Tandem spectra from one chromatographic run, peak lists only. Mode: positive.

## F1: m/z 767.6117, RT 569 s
# M/Z|intensity %
308.1522|100
251.0870|59
429.2856|31
420.2826|29
765.6410|29
147.1208|29
225.1824|28
543.3568|24
290.1471|24
411.3531|23
309.1517|22
262.1429|22
105.0732|20
765.6883|19
371.1285|19
247.2103|19
593.4626|19
234.1591|18
372.2795|18
115.1145|18
147.0970|18
237.2132|18

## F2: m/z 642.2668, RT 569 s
# M/Z|intensity %
308.2932|100
475.2843|28
309.2968|20
191.0101|8
247.0773|7
215.0427|6
109.1012|5
477.2711|5
639.6014|5
119.0868|4
310.3073|4
310.0984|4
167.9969|4
238.2155|4
476.3065|4
95.0850|4
147.1182|4
476.2807|3
249.0743|3
622.5132|3
184.1147|3
185.1245|3

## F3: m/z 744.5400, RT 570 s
# M/Z|intensity %
744.5452|100
742.4054|15
684.5224|12
632.4132|10
742.5434|9
685.5158|8
251.0877|7
177.1653|7
244.1482|6
308.1593|6
572.3894|6
133.1059|6
420.2677|6
171.1001|5
290.1288|5
269.1082|5
683.5321|5
425.3322|5
742.5026|4
175.1395|4
397.3863|4
600.5025|4

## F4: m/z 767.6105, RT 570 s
# M/Z|intensity %
313.2731|100
308.1487|78
184.0704|74
337.2647|59
195.0063|43
767.6156|43
575.4872|38
105.0697|31
765.6357|29
262.1367|28
338.2676|27
280.1572|25
314.2708|24
99.0373|23
234.1454|22
272.1239|21
279.0956|21
109.1099|21
297.1842|21
157.1099|21
196.1464|20
121.1007|19

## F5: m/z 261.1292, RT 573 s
# M/Z|intensity %
261.1273|100
133.9316|17
213.0268|15
164.0690|14
120.0785|13
165.0926|13

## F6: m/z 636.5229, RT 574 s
# M/Z|intensity %
264.1218|100
453.2166|42
579.3567|34
190.1246|26
265.1266|24
327.0746|24
192.1393|23
150.0923|16
218.1166|14
580.3681|13
236.1286|13
165.1268|10
163.1106|10
262.0994|7
633.4976|7
191.1252|6
282.1307|5
237.1291|5
175.1095|5
183.1090|5
634.4920|5
246.1131|5

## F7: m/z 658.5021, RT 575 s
# M/Z|intensity %
658.5007|100
546.3876|16
434.2513|9
189.1563|9
547.3839|7
296.2717|7
362.3434|5
539.3742|5
190.0487|5
321.2507|4
242.1216|4
153.1376|4
203.1473|4
201.1592|4
656.5062|4
601.4307|4
338.2802|4
574.3911|4
117.0718|4
133.0809|3
431.1241|3
544.4361|3

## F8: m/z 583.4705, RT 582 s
# M/Z|intensity %
411.3569|100
412.3616|29
413.3668|11
455.3858|6
393.3407|5
107.0791|5
145.0974|5
327.2716|5
109.1033|4
96.0876|4
204.1824|4
95.0830|4
400.2926|4
119.0826|4
133.1030|4
186.1187|4
109.0807|4
135.0910|3
161.1331|3
199.0352|3
471.3562|3
197.1269|3

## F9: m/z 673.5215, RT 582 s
# M/Z|intensity %
177.0873|100
193.1204|37
337.2312|33
261.2229|18
265.1818|17
178.0930|9
266.1836|9
257.2175|9
338.2440|8
425.3235|8
147.1169|7
573.4935|6
191.1438|6
426.3308|6
245.2237|5
497.3899|5
166.1330|5
359.0330|5
112.0755|5
171.1225|4
404.2531|4
163.1086|4

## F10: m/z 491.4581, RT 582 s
# M/Z|intensity %
284.2971|100
366.3690|54
163.0395|27
285.3059|18
187.0946|10
489.4118|8
247.2350|7
113.0549|7
119.1301|7
98.9810|6
441.4285|6
318.7867|6
172.9639|6
399.3856|6
488.4374|6
169.0502|6
247.1505|6
292.3130|6
207.0305|5
367.3910|5
284.3493|5
285.2516|5

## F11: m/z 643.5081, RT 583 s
# M/Z|intensity %
177.0893|100
193.1189|44
337.2362|33
497.3831|16
178.0893|8
338.2392|6
498.3907|6
365.1849|3
308.2917|3
194.1236|3
265.1728|3
249.1382|3
409.2943|3
173.1310|3
247.2090|3
352.2522|3
209.1499|3
641.5893|2
168.1098|2
202.0514|2
179.1032|2
497.3267|2

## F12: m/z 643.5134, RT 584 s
# M/Z|intensity %
177.0867|100
337.2352|44
193.1189|36
178.0888|18
497.3751|16
498.3943|14
413.3017|8
131.0868|7
109.0965|7
172.0955|7
194.1139|7
627.4647|7
129.0708|6
365.1946|6
361.2326|6
275.2432|6
229.1608|6
641.4219|6
177.1256|6
191.1056|6
245.1893|5
346.2044|5

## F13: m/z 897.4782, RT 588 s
# M/Z|intensity %
619.2903|100
563.2294|98
564.2332|72
675.3663|55
620.2904|41
415.1749|30
163.1118|28
149.0624|25
219.1781|24
731.4083|24
676.3478|17
767.3329|15
430.2748|14
711.2867|14
565.2751|13
895.6765|12
416.1940|11
471.2159|11
299.1128|11
483.2477|10
189.0907|10
712.2827|10

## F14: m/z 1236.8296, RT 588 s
# M/Z|intensity %
563.2275|100
731.4217|73
729.2949|68
785.3662|64
675.3603|60
730.2984|47
841.4178|38
619.2886|37
786.3598|35
564.2352|33
842.4230|28
732.4162|27
897.4777|22
676.3568|21
620.3010|19
621.3083|16
733.4387|11
731.2882|10
899.4949|10
898.4952|9
954.5643|9
897.5489|9

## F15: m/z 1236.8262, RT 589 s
# M/Z|intensity %
729.2896|100
563.2288|88
785.3600|72
731.4161|58
675.3524|56
619.2879|51
841.4227|45
730.2911|43
786.3597|38
676.3578|36
897.4794|35
732.4149|33
564.2303|30
620.2947|27
842.4274|21
898.4851|20
953.5333|16
954.5451|11
731.2953|10
843.4304|9
787.3599|9
733.4193|7

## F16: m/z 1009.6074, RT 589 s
# M/Z|intensity %
563.2280|100
619.2899|79
675.3515|64
731.4113|45
564.2257|39
729.2979|23
732.4184|22
620.3014|21
676.3461|20
415.1779|14
565.2379|14
733.4083|14
1006.7214|9
711.2773|9
730.3047|9
471.2381|8
619.0672|8
563.1210|8
205.1304|7
786.3522|7
677.3548|7
731.2956|7

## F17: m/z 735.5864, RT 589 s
# M/Z|intensity %
391.2526|100
279.1332|44
521.3969|43
392.2544|31
735.5793|28
396.4051|26
297.2353|26
522.4248|23
176.0799|22
109.1020|22
252.1418|21
184.0527|21
123.1138|20
652.5402|20
409.2725|20
243.2496|19
427.4362|18
464.3916|18
492.3710|18
411.3634|18
651.5410|16
138.1334|16

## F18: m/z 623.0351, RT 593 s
# M/Z|intensity %
540.0076|100
623.0306|90
477.9922|75
475.9958|37
415.9731|37
455.9790|28
558.0323|27
393.9707|25
413.9753|22
286.2447|18
310.3105|16
541.0021|15
290.9344|14
559.0172|14
289.9428|12
416.9716|12
493.9993|11
311.3088|11
191.9648|10
247.9306|10
457.9765|10
351.9494|10

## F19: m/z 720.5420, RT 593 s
# M/Z|intensity %
720.5513|100
608.4176|46
496.2989|33
609.4324|30
278.1473|21
436.2695|15
203.1753|14
452.2909|12
548.4001|11
497.2940|10
324.1440|10
232.1370|10
423.3525|9
234.1522|9
390.2534|9
497.3311|9
718.5361|9
564.4424|8
502.3871|8
191.1754|7
717.4135|7
215.1448|7

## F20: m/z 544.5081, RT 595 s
# M/Z|intensity %
284.2894|100
474.4636|44
475.4791|27
544.5070|23
305.1516|17
121.0641|15
541.4834|14
136.0676|13
122.0739|12
236.2651|11
476.4973|11
177.1206|11
207.1936|10
199.1334|10
377.1897|10
526.5350|9
299.1218|9
286.3031|9
374.2590|9
273.2078|9
268.3017|8
483.3475|8

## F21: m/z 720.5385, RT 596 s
# M/Z|intensity %
608.4186|100
496.2938|70
609.4062|36
278.1389|34
324.1496|23
548.3881|21
436.2727|20
390.2734|16
452.2994|16
610.4126|15
566.3966|13
497.2996|13
437.2776|13
384.1688|12
608.3611|11
197.1412|11
717.5764|11
191.1379|10
280.1634|10
346.2695|10
348.1995|9
576.5108|9

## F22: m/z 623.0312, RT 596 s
# M/Z|intensity %
623.0292|100
540.0057|78
558.0134|34
477.9851|28
393.9655|26
415.9708|22
541.0064|18
353.9572|16
413.9710|15
413.9925|15
475.9979|14
550.4976|14
287.9530|12
310.3151|12
289.9506|12
268.9765|12
414.9237|11
456.0000|11
204.9742|10
411.9785|10
351.9580|9
414.9580|9

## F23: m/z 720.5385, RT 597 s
# M/Z|intensity %
720.5365|100
608.4108|43
324.1357|28
496.2865|28
234.1467|17
610.4168|13
436.2596|12
609.4058|12
452.3037|11
497.2947|10
260.1182|8
280.1504|8
174.1732|8
232.1283|7
411.2880|7
549.4651|7
147.1127|7
346.2520|7
268.0746|7
133.0657|6
220.1322|6
384.1597|6

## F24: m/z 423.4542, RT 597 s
# M/Z|intensity %
340.3524|100
341.3577|22
111.1178|6
102.0922|5
284.2908|5
342.3625|3
206.0994|3
97.1030|3
288.1071|3
116.1119|3
155.0347|2
256.2698|2
266.2032|2
144.1398|2
176.1466|2
105.9768|2
229.2323|2

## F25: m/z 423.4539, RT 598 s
# M/Z|intensity %
340.3531|100
341.3646|18
95.0839|7
167.1093|5
206.1025|5
340.4113|5
97.1038|5
102.0905|5
135.1107|5
257.2605|5
129.0547|5
251.0452|4
100.0746|4
283.1985|4
342.3703|4
200.2011|4
203.0946|4
203.0220|4
242.2341|4
285.2854|4
296.2972|3
151.0201|3

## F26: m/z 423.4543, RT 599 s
# M/Z|intensity %
340.3565|100
341.3574|30
111.1162|6
284.2890|5
200.1959|5
197.1281|4
323.1110|4
188.7890|4
256.2612|4
97.1048|4
344.7519|3
247.2372|3
151.0728|3
326.9990|3
199.1578|3
287.2357|3
358.1584|3
420.3445|3
176.1477|3
342.3519|3
421.4719|3
285.2995|3

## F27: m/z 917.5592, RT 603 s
# M/Z|intensity %
551.2739|100
899.5173|44
639.2867|41
552.2722|39
620.2607|22
900.5477|22
915.6838|19
641.2852|17
605.2352|15
534.2274|15
474.2145|14
553.2548|13
533.2263|13
914.6403|13
607.2695|12
562.2305|12
830.5565|11
901.5471|11
640.2730|11
153.0676|10
475.2127|10
825.6818|10

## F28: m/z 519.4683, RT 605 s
# M/Z|intensity %
519.4710|100
158.9868|11
176.9683|9
422.3947|9
148.9700|9
251.0546|9
206.8949|9
181.0992|8
208.1984|8
249.0484|7
473.3240|7
420.3013|6
498.1371|6
482.1049|6
103.8539|6
184.0653|6
252.0459|6
259.9902|6
377.1875|6
259.1451|5
257.2185|5
358.1949|5

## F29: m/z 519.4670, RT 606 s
# M/Z|intensity %
519.4672|100
161.1320|26
119.0489|20
237.1520|19
255.1413|14
516.3476|13
123.1201|12
177.1606|12
299.2792|11
475.3946|11
218.1853|11
147.1196|11
176.9681|11
193.0127|11
517.3260|10
477.4053|10
477.2150|9
517.4620|6
393.1885|6

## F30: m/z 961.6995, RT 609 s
# M/Z|intensity %
961.7058|100
531.2301|5
239.1409|5
960.1394|5
959.6880|4
309.2742|4
308.2690|4
307.2667|3
958.6730|3
252.2033|3
149.1030|3
665.4711|3
684.1536|3
684.2310|3
407.3390|3
348.0942|3
322.1386|3
447.2864|3
707.4807|3
177.0891|3
380.3049|2
231.1519|2

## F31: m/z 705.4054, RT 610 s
# M/Z|intensity %
705.3992|100
468.3394|11
245.1857|10
425.3634|10
703.5058|10
297.2458|9
433.2744|9
189.1289|8
181.0725|8
296.1888|8
591.3628|7
219.0105|7
187.1512|7
217.1557|7
639.4609|7
312.2629|7
427.3596|7
598.4839|6
325.1835|6
393.3458|6
399.4020|5
702.4082|5

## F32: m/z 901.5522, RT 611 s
# M/Z|intensity %
608.2604|100
841.5084|95
591.2583|77
498.3070|61
531.2375|56
589.2446|55
529.2254|52
626.2694|50
824.5646|47
259.1719|46
220.1369|42
607.2621|42
159.1178|42
262.0551|41
625.2510|41
898.6435|40
195.0579|39
547.2226|39
627.2675|39
842.5197|39
165.1293|38
434.2139|38

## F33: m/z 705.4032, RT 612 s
# M/Z|intensity %
705.4079|100
703.5103|12
322.1658|11
304.1503|9
350.1469|8
462.2889|8
702.5270|7
434.2867|6
109.1325|6
365.3652|5
286.1579|5
702.4945|5
475.3307|4
199.1427|4
200.1492|4
305.1554|4
312.1666|4
184.1722|4
406.2366|4
624.2434|4
591.3725|4
176.1069|3

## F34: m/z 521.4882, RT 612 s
# M/Z|intensity %
98.9844|100
113.0750|23
477.4126|19
395.1357|16
157.0683|15
359.1822|13
187.0305|12
178.9745|12
340.9545|10
505.4105|10
501.4637|10
353.0928|9
519.4445|8
478.3989|7
518.5496|6
406.0978|6
123.1124|5
519.4805|5

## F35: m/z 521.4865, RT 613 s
# M/Z|intensity %
521.4929|100
98.9837|19
153.0146|16
115.9586|15
341.0823|12
477.4758|12
299.0606|12
434.3192|12
189.1595|11
99.1067|10
442.8073|10
296.2464|10
263.1194|10
239.0897|9
266.2776|9
379.3140|8
438.9538|7
463.4543|7
479.4181|7
473.3723|5
97.1001|5

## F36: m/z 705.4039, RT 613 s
# M/Z|intensity %
705.4143|100
286.1444|9
462.2882|8
322.1630|7
350.1532|7
304.1562|7
211.0755|6
434.3167|6
702.5590|5
703.4768|5
703.5546|5
190.1210|4
592.4414|4
297.1986|4
287.1244|4
435.2903|4
421.3351|4
405.3635|4
271.2469|4
446.3027|4
434.2835|4
234.1255|4

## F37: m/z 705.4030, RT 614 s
# M/Z|intensity %
705.4023|100
322.1641|10
286.1297|7
217.1147|7
703.5284|7
258.1531|4
304.1574|4
592.3998|4
188.1053|4
463.2845|3
594.4423|3
245.1170|3
434.2902|3
351.1586|3
412.3647|3
702.5552|3
101.0646|3
243.2154|3
219.1324|3
619.3057|3
190.1025|2
241.1344|2

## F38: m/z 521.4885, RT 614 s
# M/Z|intensity %
521.4893|100
98.9847|84
157.0741|17
99.0841|13
238.0741|13
199.0628|13
163.0398|11
183.0432|11
166.9582|10
184.1471|10
141.1559|9
519.4299|9
239.1805|9
279.0070|9
475.4080|8
242.0359|8
196.9837|8
131.8738|7
339.2279|7
168.0010|7
475.3906|6
195.1404|6

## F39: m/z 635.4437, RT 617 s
# M/Z|intensity %
635.4448|100
243.1330|27
605.3923|12
633.3756|11
633.4890|11
123.0392|10
620.4281|10
201.1661|9
336.3384|9
380.3441|8
623.4348|8
418.2800|8
187.1473|8
383.1240|7
191.1821|7
228.1087|7
185.1273|7
309.2966|7
399.2652|7
471.3035|7
228.1420|7
575.5225|6

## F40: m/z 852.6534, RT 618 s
# M/Z|intensity %
852.6603|100
850.7022|6
848.6603|3
685.4355|3
826.5784|3
611.4610|3
252.1909|3
644.6050|3
383.2218|3
483.3398|3
464.3816|3
667.4682|3
306.0789|3
849.6434|3
149.0967|3
169.1530|3
189.1661|3
555.4523|3
117.0687|3
243.0827|3
537.4531|3
685.3646|3

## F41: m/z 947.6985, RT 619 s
# M/Z|intensity %
947.6882|100
945.6641|62
565.3837|59
625.3918|57
859.6089|56
249.1321|53
875.6418|51
333.1880|49
639.4870|48
931.6687|48
943.6730|48
153.0520|46
876.6373|46
309.2544|45
121.1006|44
653.4814|44
649.4449|43
944.6601|43
819.5631|43
422.2074|42
875.2755|42
732.8456|41

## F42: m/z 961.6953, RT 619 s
# M/Z|intensity %
959.6489|100
191.1588|67
217.1012|65
901.6825|65
959.5444|64
957.6956|62
135.0443|62
115.0664|60
650.5278|60
958.4745|60
300.1781|60
959.7991|58
151.1155|57
669.2407|56
340.2946|52
481.4298|51
310.2791|50
561.4207|50
252.1303|49
268.0870|49
958.6509|49
706.9492|47

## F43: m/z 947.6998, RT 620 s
# M/Z|intensity %
947.6918|100
820.6250|48
945.6951|36
818.5957|33
669.4725|27
929.6884|26
819.5909|24
875.6324|23
862.6402|23
876.6429|22
653.4797|20
945.5412|18
505.3815|18
821.5952|17
141.0918|17
860.6618|16
902.6400|16
472.3493|16
667.4485|16
651.4603|16
943.7427|15
528.3710|14

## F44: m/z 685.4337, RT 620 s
# M/Z|intensity %
685.4367|100
552.3307|1

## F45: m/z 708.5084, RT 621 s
# M/Z|intensity %
551.3312|100
607.3951|89
495.2673|70
663.4581|39
608.3986|30
552.3373|29
664.4556|25
496.2677|22
439.2058|8
665.4727|7
609.3920|6
553.3375|6
497.2628|4
705.4120|4
440.2198|2
383.1392|2
706.4249|2

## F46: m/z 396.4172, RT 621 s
# M/Z|intensity %
396.4155|100
313.1631|10
156.1442|8
204.1772|7
147.1205|7
338.3986|7
312.3236|6
292.9411|6
130.9807|6
189.1439|6
191.0219|5
394.3530|5
378.2541|4
189.1665|4
217.0143|4
302.2938|4

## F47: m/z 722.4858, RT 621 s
# M/Z|intensity %
685.4382|100
551.3285|44
607.3924|37
495.2661|36
663.4553|21
608.3981|20
552.3409|14
496.2701|14
664.4617|13
439.2059|9
719.4282|5
665.4553|5
686.4498|4
720.4133|4
609.4077|2

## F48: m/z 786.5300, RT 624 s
# M/Z|intensity %
124.0851|100
551.3168|63
123.0933|45
184.0710|39
607.3824|38
125.0778|27
608.4036|25
495.2563|23
552.3276|23
139.1098|21
390.3682|20
126.0666|20
627.2964|19
709.4844|18
784.4808|17
109.0731|16
522.3420|16
664.4365|16
161.1127|15
598.4400|15
184.9599|14
129.0714|14

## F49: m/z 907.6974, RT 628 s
# M/Z|intensity %
905.6387|100
778.6217|72
905.5783|57
907.6988|46
593.2636|41
779.6151|39
555.2354|38
207.1010|35
668.5156|29
778.5672|29
904.6472|28
863.6673|26
133.0969|26
541.3715|23
527.3330|22
643.5202|22
610.2560|21
889.6669|21
539.2519|21
780.5792|20
823.6304|20
836.6716|20

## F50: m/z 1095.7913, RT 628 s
# M/Z|intensity %
1095.7927|100
308.2671|11
309.2795|8
307.2693|8
1092.7681|7
1091.7695|6
205.1248|6
177.0605|5
429.3660|5
1073.6123|5
1092.1660|5
1093.7948|5
257.2355|5
432.2016|5
574.4385|5
363.1254|5
320.2958|5
310.2825|4
679.8527|4
974.7369|4
355.1844|4
563.3870|4

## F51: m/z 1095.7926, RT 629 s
# M/Z|intensity %
307.2525|100
279.1482|91
381.1884|87
336.3193|81
662.4876|81
334.2635|77
668.3572|75
871.6103|74
432.2086|71
465.2856|71
635.5082|71
114.0731|68
140.0301|67
399.1722|67
592.5521|65
1056.5465|65
371.0993|64
249.2240|63
1090.8950|63
352.3064|62
264.0938|61
109.0254|59

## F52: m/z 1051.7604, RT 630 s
# M/Z|intensity %
119.0830|100
1049.7291|91
307.2638|91
379.1265|89
273.2607|84
261.2144|83
779.7274|81
187.0698|80
1049.8793|77
343.2265|76
561.2862|72
299.2874|72
523.3298|71
613.3930|70
467.2363|69
925.4968|65
675.1125|65
902.7003|65
335.1484|64
1048.7122|64
151.1083|63
477.2230|61

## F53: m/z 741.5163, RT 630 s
# M/Z|intensity %
741.5114|100
599.5029|20
738.5399|17
115.9677|16
697.4727|15
737.5928|15
189.1706|14
209.0534|14
439.2300|14
141.1262|13
335.2406|13
428.3380|13
158.1167|12
119.0503|12
167.9965|12
670.2791|12
187.0436|12
396.3424|12
359.1541|11
377.1694|11
607.4927|11
115.0781|10

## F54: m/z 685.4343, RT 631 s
# M/Z|intensity %
685.4315|100
155.0373|8
298.2684|8
116.0723|8
351.2087|8
182.1923|7
111.1253|7
163.1486|7
311.1958|7
606.4801|7
129.0889|7
308.2972|7
280.2582|6
377.2622|6
496.2696|6
397.3524|6
676.5146|6
249.1002|6
315.1312|6
595.2127|6
262.2541|5
162.1344|5

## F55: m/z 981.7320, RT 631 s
# M/Z|intensity %
981.7228|100
979.7194|7
393.1573|5
977.7363|5
585.4825|5
519.3882|5
979.7914|5
978.7059|4
925.7906|4
812.6157|4
701.4907|4
381.2484|4
299.1530|4
307.2603|4
775.0426|4
101.0744|4
724.6373|4
308.2717|4
702.1649|4
963.7609|4
173.0800|4
922.4906|4

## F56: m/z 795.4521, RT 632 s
# M/Z|intensity %
795.4470|100
760.6193|15
793.5972|14
793.6393|14
791.6253|12
663.5286|12
459.2992|11
95.0819|11
125.0860|11
517.3087|11
777.5875|10
711.5018|10
516.3768|10
320.1413|9
792.5729|9
321.2095|9
793.4617|9
753.6862|9
791.6852|8
760.4717|8
791.5871|8
512.3134|8

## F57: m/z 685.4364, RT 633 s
# M/Z|intensity %
685.4291|100
615.4876|95
616.4860|56
683.5187|13
221.1917|12
400.3116|10
107.0807|10
211.0918|10
337.1578|9
429.3637|9
255.1494|8
412.3742|8
384.3198|8
582.0245|8
649.5148|8
615.6646|8
239.1410|8
325.2071|8
643.4600|8
285.0608|7
387.3334|7
428.2666|7

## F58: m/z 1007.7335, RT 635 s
# M/Z|intensity %
1007.7380|100
308.2592|3
1005.6687|3
1004.7805|3
309.2792|3
1004.6940|3
310.2756|3
307.2543|2
337.1199|2
319.1078|2
1003.7454|2
1005.2474|2
406.1840|2
945.6738|2
867.6631|1
177.1071|1
709.4972|1
133.0964|1
149.1283|1
301.1159|1
482.3200|1
212.2145|1

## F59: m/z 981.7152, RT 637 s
# M/Z|intensity %
981.7220|100
979.7268|59
979.6530|20
355.0568|18
640.1488|17
671.4288|15
928.6975|14
922.4858|13
758.2220|13
390.1371|12
893.7525|12
961.4436|12
977.7474|12
299.0707|11
925.6089|11
979.5113|11
706.4732|10
912.6073|10
119.9341|10
310.3002|10
667.4603|10
450.4846|10

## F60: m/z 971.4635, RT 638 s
# M/Z|intensity %
693.1606|100
695.1606|95
971.4611|87
675.1507|75
677.1527|56
696.1663|44
694.1446|41
697.1646|37
694.1798|34
676.1633|28
661.1360|25
966.7204|21
529.3848|18
173.1313|16
621.1302|16
969.7281|16
599.1361|16
969.6539|15
967.7186|15
437.3478|15
631.3503|15
643.1298|14

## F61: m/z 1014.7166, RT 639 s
# M/Z|intensity %
1014.7314|100
1010.7337|13
1012.6960|12
843.5622|10
406.1760|10
955.7022|10
1011.7101|9
408.1862|7
883.6489|7
494.3830|7
1012.7437|6
585.5812|6
861.5922|6
1009.7862|6
449.3492|6
475.4368|6
520.0875|6
101.0746|5
386.2312|5
420.1775|5
527.3377|5
221.1031|5

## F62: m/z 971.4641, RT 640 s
# M/Z|intensity %
693.1699|100
971.4736|61
694.1597|59
675.1428|52
969.7354|48
677.1476|38
695.1677|38
645.1238|32
968.7434|31
697.1326|27
696.1704|25
661.1912|21
968.6144|21
459.8083|20
727.5224|19
620.1586|18
661.1494|18
263.1573|17
967.7542|17
600.1431|17
635.1915|17
643.1126|17

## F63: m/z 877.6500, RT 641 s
# M/Z|intensity %
877.6610|100
595.2813|56
594.2731|34
593.2634|31
873.5732|25
594.2259|25
875.6360|24
535.2518|20
596.2941|18
594.1835|14
875.5947|12
813.6226|11
534.2742|10
119.9545|10
874.5659|10
592.2715|10
874.6694|10
593.1985|9
592.2294|8
874.7894|8
809.5229|7
217.0888|7

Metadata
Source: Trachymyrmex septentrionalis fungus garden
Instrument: maXis
Method: reverse phase C18, ESI positive, maXis Q-TOF
Extract: dichloromethane-methanol 2:1
Latitude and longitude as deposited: 32.55 N, 82.12 W
Material: fungus garden
Data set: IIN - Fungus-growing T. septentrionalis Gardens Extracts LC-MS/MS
